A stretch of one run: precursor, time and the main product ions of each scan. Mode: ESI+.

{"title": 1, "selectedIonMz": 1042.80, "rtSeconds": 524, "peaks": [[158.97, 126], [160.97, 165], [226.95, 1000], [362.93, 235], [390.14, 124], [430.91, 222], [498.89, 325], [566.89, 169], [634.88, 167], [685.45, 120]]}

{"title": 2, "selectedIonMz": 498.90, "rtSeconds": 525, "peaks": [[114.41, 268], [128.99, 293], [135.01, 268], [158.96, 1000], [162.94, 234], [226.95, 463], [298.92, 244], [401.31, 239], [495.93, 278], [497.32, 288]]}

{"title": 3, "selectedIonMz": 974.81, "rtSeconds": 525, "peaks": [[106.96, 165], [197.28, 176], [226.95, 1000], [227.95, 236], [277.20, 137], [325.14, 148], [362.93, 409], [430.92, 607], [498.91, 214], [770.84, 140]]}

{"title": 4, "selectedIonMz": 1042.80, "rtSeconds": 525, "peaks": [[158.96, 216], [226.95, 1000], [296.88, 155], [362.92, 280], [430.91, 191], [493.93, 146], [498.89, 174], [498.93, 188], [566.90, 238], [685.43, 155]]}

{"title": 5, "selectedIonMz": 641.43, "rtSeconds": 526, "peaks": [[139.07, 227], [277.15, 200], [310.35, 200], [346.85, 204], [371.18, 216], [429.29, 208], [523.67, 208], [597.40, 208], [621.07, 204], [641.43, 1000]]}

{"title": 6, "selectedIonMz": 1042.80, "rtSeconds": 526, "peaks": [[226.95, 1000], [294.94, 241], [362.92, 589], [363.98, 216], [430.91, 593], [431.92, 208], [498.90, 208], [566.89, 212], [685.43, 390], [923.71, 245]]}

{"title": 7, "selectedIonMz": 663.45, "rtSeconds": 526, "peaks": [[100.35, 509], [226.95, 717], [327.07, 632], [383.14, 1000], [421.68, 547], [495.28, 764], [496.27, 688], [663.42, 642], [663.43, 547], [663.45, 783]]}

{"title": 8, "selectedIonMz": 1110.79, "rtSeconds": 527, "peaks": [[47.31, 176], [116.78, 166], [226.60, 169], [226.95, 1000], [294.93, 186], [298.93, 224], [362.93, 621], [430.91, 427], [446.38, 228], [614.88, 176]]}

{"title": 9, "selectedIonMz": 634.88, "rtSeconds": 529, "peaks": [[121.32, 142], [158.96, 688], [205.78, 162], [214.00, 172], [226.95, 1000], [362.92, 222], [615.44, 140], [633.16, 249], [634.75, 145], [635.16, 282]]}

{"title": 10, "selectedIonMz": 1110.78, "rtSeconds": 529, "peaks": [[158.96, 250], [180.51, 187], [226.95, 1000], [256.07, 187], [362.93, 534], [387.15, 190], [430.92, 489], [498.91, 291], [566.89, 216], [570.85, 202]]}

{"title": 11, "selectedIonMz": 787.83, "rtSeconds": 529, "peaks": [[155.14, 373], [158.96, 1000], [168.28, 418], [175.95, 484], [226.95, 765], [265.95, 366], [270.28, 373], [785.58, 366], [785.65, 608], [787.74, 386]]}

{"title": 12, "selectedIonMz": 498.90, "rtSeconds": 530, "peaks": [[55.16, 328], [123.06, 339], [158.96, 1000], [215.84, 253], [225.18, 312], [226.95, 570], [263.07, 285], [467.19, 242], [484.21, 253], [487.32, 226]]}

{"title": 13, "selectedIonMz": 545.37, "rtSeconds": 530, "peaks": [[171.06, 168], [180.99, 182], [252.87, 158], [417.51, 151], [421.32, 151], [501.40, 155], [515.28, 155], [543.53, 212], [545.37, 1000], [545.46, 242]]}

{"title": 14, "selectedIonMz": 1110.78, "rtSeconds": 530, "peaks": [[149.88, 263], [150.68, 239], [226.95, 1000], [362.92, 314], [498.89, 366], [499.92, 249], [541.34, 249], [566.88, 277], [566.95, 282], [634.88, 446]]}

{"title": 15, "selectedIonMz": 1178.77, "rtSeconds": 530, "peaks": [[82.12, 333], [158.97, 281], [226.95, 1000], [362.93, 385], [364.94, 318], [430.91, 359], [566.88, 547], [566.92, 318], [735.46, 312], [807.26, 292]]}

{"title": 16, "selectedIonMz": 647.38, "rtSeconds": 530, "peaks": [[157.41, 273], [158.96, 444], [222.13, 321], [226.95, 385], [310.83, 273], [347.24, 283], [542.88, 283], [612.90, 406], [645.55, 390], [647.39, 1000]]}

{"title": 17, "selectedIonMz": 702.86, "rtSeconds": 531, "peaks": [[90.98, 171], [158.96, 844], [212.84, 202], [226.95, 1000], [227.95, 156], [580.26, 153], [684.96, 159], [699.97, 266], [700.66, 210], [702.61, 151]]}

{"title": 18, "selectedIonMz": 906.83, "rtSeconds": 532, "peaks": [[103.45, 128], [142.03, 148], [158.78, 151], [158.96, 281], [190.19, 128], [226.95, 1000], [294.95, 214], [296.94, 135], [362.92, 492], [430.92, 393]]}

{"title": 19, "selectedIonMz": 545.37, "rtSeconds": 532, "peaks": [[180.99, 134], [263.14, 124], [330.25, 127], [372.20, 122], [375.28, 119], [385.29, 124], [524.34, 134], [543.41, 308], [543.44, 208], [545.36, 1000]]}

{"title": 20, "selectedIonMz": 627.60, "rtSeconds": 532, "peaks": [[72.32, 587], [158.97, 974], [222.12, 587], [270.98, 637], [279.10, 600], [291.01, 675], [437.27, 600], [625.63, 713], [627.42, 1000], [627.91, 662]]}

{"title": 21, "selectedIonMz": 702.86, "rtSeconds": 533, "peaks": [[74.48, 116], [140.15, 120], [146.70, 131], [158.96, 538], [226.95, 1000], [362.92, 171], [545.84, 118], [677.09, 116], [699.93, 146], [702.50, 110]]}

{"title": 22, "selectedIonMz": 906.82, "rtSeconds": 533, "peaks": [[48.73, 85], [73.62, 90], [81.54, 87], [117.18, 120], [158.97, 355], [226.95, 1000], [294.94, 118], [362.93, 244], [430.91, 252], [659.59, 103]]}

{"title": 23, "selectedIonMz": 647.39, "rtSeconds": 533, "peaks": [[158.97, 594], [193.08, 329], [411.20, 323], [569.38, 318], [585.01, 418], [630.43, 323], [645.48, 394], [645.53, 318], [647.38, 1000], [647.55, 335]]}

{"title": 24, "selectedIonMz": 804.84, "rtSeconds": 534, "peaks": [[158.97, 808], [226.95, 1000], [263.16, 251], [430.90, 273], [467.26, 326], [476.39, 273], [527.82, 262], [661.60, 294], [770.90, 294], [791.50, 273]]}

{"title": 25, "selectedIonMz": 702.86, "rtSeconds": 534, "peaks": [[158.97, 416], [226.95, 1000], [229.51, 78], [294.95, 80], [499.40, 75], [589.85, 70], [601.50, 68], [632.55, 75], [636.65, 71], [669.49, 82]]}

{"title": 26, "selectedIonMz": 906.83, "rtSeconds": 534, "peaks": [[73.34, 212], [106.14, 220], [158.96, 1000], [226.95, 946], [265.02, 212], [294.94, 357], [362.93, 809], [430.91, 253], [632.78, 216], [697.62, 216]]}

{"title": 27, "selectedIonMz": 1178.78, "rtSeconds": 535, "peaks": [[158.96, 224], [178.45, 220], [226.95, 1000], [362.93, 399], [430.92, 261], [498.89, 272], [515.52, 209], [702.88, 239], [781.80, 209], [1044.06, 209]]}

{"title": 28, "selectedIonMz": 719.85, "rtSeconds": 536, "peaks": [[138.14, 329], [159.81, 343], [187.08, 336], [226.95, 1000], [268.27, 336], [337.11, 385], [431.93, 385], [649.90, 364], [676.51, 350], [716.67, 336]]}

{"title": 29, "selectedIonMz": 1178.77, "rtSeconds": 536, "peaks": [[53.38, 224], [126.12, 220], [150.28, 274], [199.01, 224], [226.95, 1000], [227.95, 216], [362.92, 415], [430.91, 568], [498.89, 349], [566.88, 253]]}

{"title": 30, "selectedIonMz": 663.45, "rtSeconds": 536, "peaks": [[112.80, 371], [226.95, 437], [327.15, 364], [439.20, 722], [476.15, 397], [495.27, 377], [496.28, 649], [551.33, 550], [661.47, 1000], [663.11, 377]]}

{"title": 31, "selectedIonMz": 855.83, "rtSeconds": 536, "peaks": [[93.09, 367], [226.95, 1000], [243.94, 350], [244.09, 288], [378.91, 328], [430.92, 356], [444.44, 299], [853.63, 429], [853.68, 373], [855.69, 390]]}

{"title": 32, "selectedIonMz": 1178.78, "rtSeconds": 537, "peaks": [[116.01, 214], [134.15, 221], [226.95, 1000], [227.95, 246], [271.01, 221], [362.92, 373], [430.91, 395], [498.89, 486], [498.92, 279], [566.89, 272]]}

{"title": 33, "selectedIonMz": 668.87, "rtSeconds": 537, "peaks": [[158.96, 748], [226.96, 1000], [228.96, 386], [283.27, 527], [310.88, 386], [311.29, 370], [315.06, 417], [352.84, 402], [365.28, 370], [584.40, 465]]}

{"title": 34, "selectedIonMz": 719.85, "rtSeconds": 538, "peaks": [[174.93, 455], [226.95, 1000], [244.94, 427], [303.24, 345], [445.36, 352], [447.90, 338], [533.58, 352], [547.86, 386], [693.10, 386], [717.44, 386]]}

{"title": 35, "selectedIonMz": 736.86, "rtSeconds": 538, "peaks": [[57.37, 270], [129.99, 251], [145.01, 219], [166.80, 251], [226.95, 1000], [298.90, 270], [329.23, 419], [407.59, 246], [692.55, 274], [734.53, 288]]}

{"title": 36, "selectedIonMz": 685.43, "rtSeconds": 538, "peaks": [[158.09, 70], [226.95, 74], [243.93, 64], [329.03, 62], [337.22, 72], [486.85, 63], [671.12, 64], [683.62, 105], [683.64, 79], [685.44, 1000]]}

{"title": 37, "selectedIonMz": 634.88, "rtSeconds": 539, "peaks": [[137.06, 182], [158.96, 688], [158.99, 140], [226.95, 1000], [226.98, 171], [234.13, 148], [362.92, 166], [434.89, 140], [569.88, 138], [602.99, 153]]}

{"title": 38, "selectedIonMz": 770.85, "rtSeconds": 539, "peaks": [[158.96, 730], [221.38, 111], [226.95, 1000], [227.97, 107], [362.93, 140], [430.91, 276], [458.32, 111], [768.64, 138], [770.70, 113], [770.93, 134]]}

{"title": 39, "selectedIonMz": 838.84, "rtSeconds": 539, "peaks": [[54.62, 79], [158.96, 358], [226.95, 1000], [226.98, 101], [294.94, 99], [295.95, 79], [329.31, 94], [362.93, 260], [363.93, 86], [430.91, 129]]}

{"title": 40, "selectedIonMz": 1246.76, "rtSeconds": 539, "peaks": [[158.96, 262], [200.16, 329], [226.95, 1000], [227.95, 371], [362.93, 495], [430.92, 548], [474.94, 414], [634.84, 252], [687.45, 238], [771.18, 314]]}

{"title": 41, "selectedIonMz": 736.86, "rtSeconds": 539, "peaks": [[128.96, 350], [158.96, 1000], [159.96, 336], [168.99, 343], [226.95, 524], [362.92, 406], [362.93, 378], [362.94, 427], [430.91, 434], [693.78, 357]]}

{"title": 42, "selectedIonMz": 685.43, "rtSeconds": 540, "peaks": [[158.96, 179], [162.94, 141], [226.95, 128], [373.21, 116], [460.88, 120], [589.36, 105], [624.49, 112], [647.06, 114], [660.71, 109], [685.43, 1000]]}

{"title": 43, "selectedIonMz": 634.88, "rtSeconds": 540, "peaks": [[90.98, 114], [135.04, 123], [158.96, 693], [159.97, 218], [165.09, 116], [226.91, 111], [226.95, 1000], [230.93, 111], [239.00, 109], [632.05, 155]]}

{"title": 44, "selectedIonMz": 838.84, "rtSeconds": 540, "peaks": [[145.26, 95], [158.96, 458], [226.89, 107], [226.95, 1000], [226.99, 94], [294.94, 94], [362.93, 366], [384.17, 102], [430.91, 281], [623.52, 99]]}

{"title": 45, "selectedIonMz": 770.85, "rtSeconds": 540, "peaks": [[97.84, 113], [158.96, 555], [211.98, 101], [226.95, 1000], [250.18, 99], [362.93, 191], [377.04, 119], [502.88, 107], [745.16, 107], [768.86, 113]]}

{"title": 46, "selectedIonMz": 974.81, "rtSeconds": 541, "peaks": [[91.11, 117], [102.22, 111], [158.97, 251], [226.95, 1000], [228.97, 111], [249.70, 122], [362.92, 505], [430.91, 241], [498.90, 157], [566.90, 220]]}

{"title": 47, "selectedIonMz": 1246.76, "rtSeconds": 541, "peaks": [[101.46, 314], [226.95, 1000], [229.33, 290], [242.93, 331], [297.00, 314], [362.93, 615], [430.91, 562], [498.89, 503], [566.90, 456], [634.87, 308]]}

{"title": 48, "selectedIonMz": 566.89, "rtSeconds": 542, "peaks": [[90.98, 342], [158.96, 1000], [167.81, 180], [207.10, 187], [226.22, 173], [226.95, 896], [227.95, 306], [250.00, 187], [373.18, 216], [564.39, 194]]}

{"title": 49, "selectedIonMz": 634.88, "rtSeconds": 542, "peaks": [[117.00, 135], [137.13, 102], [145.39, 104], [158.97, 488], [226.95, 1000], [230.98, 107], [283.27, 182], [518.81, 104], [571.05, 109], [609.09, 131]]}

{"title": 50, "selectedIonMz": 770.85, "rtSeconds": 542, "peaks": [[158.96, 542], [226.95, 1000], [227.95, 200], [261.14, 100], [276.85, 92], [294.94, 109], [302.86, 89], [430.92, 175], [766.56, 94], [770.65, 109]]}

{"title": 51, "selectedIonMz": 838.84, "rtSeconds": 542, "peaks": [[103.75, 81], [158.96, 204], [195.66, 82], [226.95, 1000], [227.96, 94], [362.92, 178], [430.92, 247], [465.23, 92], [498.89, 103], [813.86, 86]]}

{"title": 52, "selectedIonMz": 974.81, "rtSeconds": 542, "peaks": [[95.59, 168], [158.96, 254], [226.95, 1000], [294.94, 185], [329.24, 208], [362.93, 772], [368.93, 182], [430.90, 387], [430.93, 382], [498.89, 268]]}

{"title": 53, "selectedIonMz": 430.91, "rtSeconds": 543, "peaks": [[90.98, 206], [121.04, 256], [151.28, 228], [158.97, 1000], [311.29, 183], [335.24, 333], [345.30, 278], [376.32, 206], [429.33, 267], [431.24, 194]]}

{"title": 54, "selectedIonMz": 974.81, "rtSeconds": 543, "peaks": [[158.96, 182], [186.52, 149], [207.10, 125], [226.95, 1000], [227.95, 221], [329.24, 357], [430.91, 295], [465.22, 233], [702.92, 122], [940.15, 125]]}

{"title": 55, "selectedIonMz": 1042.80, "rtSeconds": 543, "peaks": [[93.87, 153], [158.96, 161], [226.95, 1000], [227.97, 139], [294.93, 158], [329.24, 387], [362.92, 331], [430.92, 182], [465.22, 234], [566.89, 173]]}

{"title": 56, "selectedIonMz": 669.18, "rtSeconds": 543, "peaks": [[158.96, 344], [162.95, 313], [212.99, 267], [226.95, 431], [283.26, 456], [311.29, 379], [329.24, 1000], [330.24, 256], [612.41, 354], [664.87, 292]]}

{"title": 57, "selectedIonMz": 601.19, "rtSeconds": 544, "peaks": [[158.96, 757], [226.95, 735], [329.25, 1000], [330.24, 801], [376.32, 382], [515.46, 382], [583.47, 463], [599.48, 419], [599.53, 471], [601.51, 588]]}

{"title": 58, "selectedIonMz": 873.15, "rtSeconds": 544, "peaks": [[158.97, 495], [226.95, 1000], [237.45, 263], [329.24, 658], [329.35, 305], [362.93, 379], [397.22, 337], [465.22, 347], [466.22, 479], [527.12, 258]]}

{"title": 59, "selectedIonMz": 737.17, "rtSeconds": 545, "peaks": [[158.97, 538], [162.94, 248], [226.95, 654], [230.93, 280], [310.29, 248], [329.24, 1000], [465.22, 463], [561.59, 252], [737.16, 238], [737.50, 580]]}

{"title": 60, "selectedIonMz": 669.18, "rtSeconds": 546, "peaks": [[115.08, 516], [158.97, 672], [226.95, 938], [329.08, 438], [329.24, 1000], [362.93, 492], [384.40, 477], [633.18, 445], [648.45, 414], [669.53, 688]]}

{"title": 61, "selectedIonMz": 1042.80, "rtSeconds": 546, "peaks": [[158.96, 214], [226.95, 1000], [227.95, 157], [362.92, 249], [430.92, 527], [431.90, 176], [465.22, 270], [466.21, 181], [566.89, 184], [714.98, 170]]}

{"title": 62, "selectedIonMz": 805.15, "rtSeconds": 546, "peaks": [[108.95, 337], [123.05, 296], [158.96, 422], [226.95, 784], [230.93, 317], [329.24, 784], [330.24, 286], [362.93, 789], [401.22, 271], [465.22, 1000]]}

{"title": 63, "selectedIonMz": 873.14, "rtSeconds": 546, "peaks": [[128.72, 152], [158.96, 170], [195.10, 152], [226.95, 1000], [230.92, 155], [294.93, 201], [329.24, 340], [430.92, 161], [465.22, 344], [566.90, 268]]}

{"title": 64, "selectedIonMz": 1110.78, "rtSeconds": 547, "peaks": [[158.96, 382], [226.95, 1000], [294.94, 269], [329.27, 340], [362.92, 698], [430.91, 481], [465.22, 368], [498.90, 693], [566.87, 358], [567.06, 325]]}

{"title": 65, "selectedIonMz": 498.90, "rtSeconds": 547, "peaks": [[90.98, 490], [148.17, 258], [152.39, 258], [158.97, 1000], [160.97, 479], [184.90, 242], [190.94, 311], [226.95, 568], [230.92, 379], [234.12, 268]]}

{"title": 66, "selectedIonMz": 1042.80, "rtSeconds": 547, "peaks": [[158.96, 162], [226.95, 1000], [329.24, 140], [362.92, 516], [378.28, 151], [430.91, 784], [431.92, 194], [498.90, 266], [566.87, 166], [702.87, 134]]}

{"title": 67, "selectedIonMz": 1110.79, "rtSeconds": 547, "peaks": [[158.96, 507], [226.95, 1000], [362.92, 919], [430.91, 942], [432.92, 318], [465.21, 354], [498.89, 520], [566.89, 596], [634.88, 381], [718.22, 336]]}

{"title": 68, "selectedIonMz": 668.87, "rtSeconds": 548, "peaks": [[65.58, 213], [86.88, 177], [95.24, 177], [158.96, 649], [226.95, 1000], [298.92, 276], [329.24, 295], [463.25, 181], [534.48, 189], [668.96, 201]]}

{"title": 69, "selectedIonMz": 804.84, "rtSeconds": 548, "peaks": [[158.97, 428], [226.95, 1000], [329.24, 338], [361.17, 284], [430.92, 343], [439.31, 303], [458.82, 239], [465.22, 587], [545.46, 239], [674.16, 264]]}

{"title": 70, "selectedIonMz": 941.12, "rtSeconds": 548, "peaks": [[140.96, 167], [158.96, 289], [205.12, 159], [226.95, 1000], [259.31, 156], [330.24, 191], [397.23, 170], [430.92, 467], [465.23, 202], [498.90, 183]]}

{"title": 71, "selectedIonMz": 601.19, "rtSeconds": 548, "peaks": [[158.96, 581], [162.94, 259], [226.95, 1000], [257.09, 223], [329.24, 447], [330.24, 228], [434.91, 228], [576.69, 295], [579.80, 232], [599.52, 447]]}

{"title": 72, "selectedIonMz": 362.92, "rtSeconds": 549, "peaks": [[51.76, 183], [108.32, 228], [145.88, 203], [156.27, 183], [158.97, 1000], [184.89, 269], [219.80, 223], [254.23, 198], [291.18, 274], [363.21, 274]]}

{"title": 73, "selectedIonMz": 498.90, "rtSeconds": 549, "peaks": [[90.98, 106], [124.38, 97], [146.31, 108], [158.96, 1000], [158.99, 108], [164.95, 106], [226.95, 347], [230.92, 194], [262.90, 103], [466.31, 127]]}

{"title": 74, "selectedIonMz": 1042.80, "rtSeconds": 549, "peaks": [[103.84, 115], [158.96, 162], [226.95, 1000], [362.92, 483], [363.95, 204], [430.91, 674], [498.89, 213], [566.88, 140], [634.88, 108], [687.08, 113]]}

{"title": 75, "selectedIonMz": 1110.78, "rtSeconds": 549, "peaks": [[75.74, 167], [158.96, 380], [199.86, 167], [226.95, 1000], [294.94, 199], [362.92, 698], [430.91, 434], [498.90, 399], [566.88, 345], [702.86, 208]]}

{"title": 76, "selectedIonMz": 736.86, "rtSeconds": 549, "peaks": [[120.67, 216], [153.12, 231], [158.97, 428], [226.95, 1000], [329.25, 280], [330.25, 330], [362.92, 360], [430.90, 246], [465.22, 345], [687.81, 208]]}

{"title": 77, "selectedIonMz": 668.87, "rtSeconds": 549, "peaks": [[158.96, 1000], [186.13, 229], [226.95, 902], [329.12, 233], [329.24, 318], [337.20, 216], [362.93, 483], [419.16, 216], [430.91, 301], [648.44, 229]]}

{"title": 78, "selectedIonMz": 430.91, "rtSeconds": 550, "peaks": [[53.72, 275], [90.82, 265], [90.97, 185], [158.96, 1000], [179.01, 223], [226.95, 588], [273.06, 180], [289.21, 180], [311.30, 194], [429.27, 318]]}

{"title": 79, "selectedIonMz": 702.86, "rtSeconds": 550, "peaks": [[58.10, 83], [90.98, 83], [158.96, 760], [169.02, 75], [226.95, 1000], [227.95, 150], [362.93, 115], [434.89, 92], [445.37, 77], [685.46, 90]]}

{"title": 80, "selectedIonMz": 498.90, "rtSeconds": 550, "peaks": [[90.98, 220], [108.08, 129], [144.93, 139], [158.96, 1000], [226.95, 557], [239.62, 131], [298.92, 178], [478.35, 129], [496.33, 267], [496.82, 136]]}

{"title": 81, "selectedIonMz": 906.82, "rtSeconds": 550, "peaks": [[158.96, 192], [226.95, 1000], [227.95, 81], [228.96, 150], [294.94, 130], [362.92, 369], [363.95, 80], [430.91, 279], [431.94, 72], [498.90, 122]]}

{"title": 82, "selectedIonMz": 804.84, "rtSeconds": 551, "peaks": [[158.96, 607], [226.95, 1000], [240.10, 267], [298.92, 320], [329.25, 379], [362.92, 398], [408.24, 252], [430.91, 354], [445.37, 306], [525.72, 311]]}

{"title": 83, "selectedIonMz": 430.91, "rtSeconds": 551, "peaks": [[65.05, 241], [119.85, 227], [158.96, 1000], [160.98, 199], [162.68, 194], [226.95, 468], [362.23, 231], [386.26, 236], [431.24, 250], [431.27, 208]]}

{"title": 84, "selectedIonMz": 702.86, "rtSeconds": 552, "peaks": [[113.24, 60], [158.97, 413], [226.95, 1000], [227.96, 101], [294.94, 95], [298.92, 74], [329.24, 62], [362.92, 98], [430.92, 74], [699.98, 76]]}

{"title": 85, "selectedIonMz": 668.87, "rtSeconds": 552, "peaks": [[75.42, 193], [158.96, 465], [175.00, 193], [226.95, 1000], [256.35, 217], [325.87, 197], [362.92, 220], [432.29, 224], [547.96, 201], [611.49, 205]]}

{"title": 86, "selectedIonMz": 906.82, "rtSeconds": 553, "peaks": [[86.41, 85], [158.97, 182], [226.95, 1000], [233.09, 85], [284.34, 79], [294.94, 201], [362.93, 335], [363.94, 79], [430.91, 354], [498.90, 120]]}

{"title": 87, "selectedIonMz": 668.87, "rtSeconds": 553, "peaks": [[158.96, 417], [193.10, 250], [226.95, 1000], [227.95, 250], [231.93, 240], [235.14, 274], [311.30, 392], [410.40, 289], [430.91, 314], [622.41, 240]]}

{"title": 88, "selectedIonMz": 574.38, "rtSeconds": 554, "peaks": [[83.92, 244], [149.02, 273], [160.50, 372], [180.97, 372], [226.95, 267], [322.88, 279], [331.18, 331], [572.41, 291], [574.38, 704], [574.39, 1000]]}

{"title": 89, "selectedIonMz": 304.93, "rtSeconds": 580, "peaks": [[209.87, 491], [223.92, 339], [227.88, 424], [233.91, 345], [235.44, 339], [237.88, 303], [245.89, 297], [258.91, 394], [263.90, 1000], [271.58, 358]]}

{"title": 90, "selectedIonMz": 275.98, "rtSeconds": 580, "peaks": [[168.92, 427], [177.91, 396], [178.92, 411], [183.91, 665], [186.93, 396], [195.91, 487], [198.93, 365], [201.92, 406], [216.94, 416], [234.95, 1000]]}

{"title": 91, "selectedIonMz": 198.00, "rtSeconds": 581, "peaks": [[88.94, 260], [106.99, 354], [120.95, 346], [138.96, 516], [140.96, 610], [156.97, 425], [158.97, 374], [170.97, 260], [174.97, 1000], [176.97, 500]]}

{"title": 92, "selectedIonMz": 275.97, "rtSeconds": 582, "peaks": [[132.90, 433], [144.92, 283], [167.92, 330], [168.93, 645], [183.91, 505], [194.91, 325], [198.93, 984], [213.92, 474], [216.94, 680], [234.95, 1000]]}

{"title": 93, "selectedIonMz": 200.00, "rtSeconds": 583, "peaks": [[75.68, 367], [79.84, 342], [120.95, 582], [122.95, 459], [138.95, 306], [140.96, 1000], [156.97, 342], [174.97, 668], [176.98, 347], [192.98, 286]]}

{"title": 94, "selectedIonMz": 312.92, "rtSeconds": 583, "peaks": [[214.93, 281], [217.88, 357], [237.88, 297], [253.10, 286], [258.90, 335], [261.06, 357], [263.90, 357], [276.91, 1000], [288.93, 303], [294.92, 951]]}

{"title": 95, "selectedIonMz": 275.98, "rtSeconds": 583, "peaks": [[149.91, 556], [160.91, 367], [165.91, 424], [167.92, 500], [183.92, 638], [185.93, 428], [198.93, 832], [199.92, 418], [216.94, 1000], [234.95, 679]]}

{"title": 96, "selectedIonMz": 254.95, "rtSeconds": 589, "peaks": [[168.92, 462], [178.92, 347], [182.94, 370], [183.92, 364], [185.93, 428], [198.93, 613], [203.94, 468], [216.94, 387], [234.95, 1000], [252.95, 393]]}

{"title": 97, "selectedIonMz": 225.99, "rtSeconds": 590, "peaks": [[95.98, 352], [97.99, 407], [120.95, 552], [138.96, 572], [148.97, 372], [156.98, 1000], [165.90, 393], [172.44, 407], [189.96, 379], [209.87, 365]]}

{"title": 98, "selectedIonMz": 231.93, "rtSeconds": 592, "peaks": [[89.85, 587], [133.90, 543], [142.42, 533], [152.47, 587], [159.05, 576], [160.90, 1000], [165.90, 554], [168.92, 554], [178.92, 641], [208.43, 630]]}

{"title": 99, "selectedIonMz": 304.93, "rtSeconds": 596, "peaks": [[173.94, 260], [176.04, 252], [202.91, 210], [216.93, 206], [234.96, 240], [237.88, 244], [245.89, 534], [255.89, 240], [263.90, 1000], [269.91, 298]]}

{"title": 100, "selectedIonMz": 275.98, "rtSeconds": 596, "peaks": [[165.90, 243], [178.91, 234], [183.91, 316], [185.93, 210], [198.93, 365], [201.92, 301], [203.93, 192], [216.94, 684], [234.95, 1000], [236.95, 225]]}

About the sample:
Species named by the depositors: Actinomyces
MS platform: maXis
Data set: ICBG Stuffs Upload
